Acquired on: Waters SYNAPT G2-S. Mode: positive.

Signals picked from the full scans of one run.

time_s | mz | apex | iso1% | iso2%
473 | 313.138 | 1.1e3 | - | -
473 | 455.118 | 8.2e2 | - | -
473 | 163.060 | 7.2e2 | - | -
473 | 439.141 | 5.2e2 | - | -
473 | 671.307 | 4.8e2 | - | -
473 | 452.204 | 4.8e2 | - | -
473 | 387.221 | 4.2e2 | - | -
473 | 491.076 | 4.0e2 | - | -
474 | 217.070 | 1.8e3 | - | -
474 | 199.059 | 1.6e3 | 15 | -
474 | 542.255 | 6.3e2 | - | -
475 | 793.438 | 1.1e3 | 96 | -
475 | 203.054 | 6.7e2 | - | -
475 | 115.039 | 6.2e2 | - | -
475 | 328.186 | 4.1e2 | - | -
475 | 246.132 | 3.8e2 | - | -
476 | 210.087 | 1.3e3 | - | -
476 | 252.052 | 8.7e2 | - | -
476 | 156.077 | 8.0e2 | - | -
476 | 303.165 | 5.8e2 | 23 | -
476 | 330.080 | 5.8e2 | - | -
476 | 154.049 | 4.1e2 | - | -
476 | 144.065 | 3.8e2 | - | -
477 | 259.141 | 1.4e3 | - | -
477 | 127.039 | 1.1e3 | - | -
477 | 325.111 | 9.9e2 | - | -
477 | 110.071 | 9.8e2 | - | -
477 | 280.138 | 7.8e2 | - | -
477 | 244.140 | 5.0e2 | - | -
477 | 323.125 | 4.9e2 | - | -
478 | 311.122 | 1.4e3 | - | -
478 | 543.129 | 9.0e2 | - | -
478 | 347.071 | 9.0e2 | - | -
478 | 482.148 | 6.3e2 | - | -
479 | 252.072 | 2.0e3 | - | -
479 | 527.155 | 1.4e3 | 24 | -
479 | 134.045 | 8.5e2 | - | -
479 | 474.176 | 7.4e2 | - | -
479 | 158.056 | 5.4e2 | - | -
479 | 329.060 | 4.8e2 | - | -
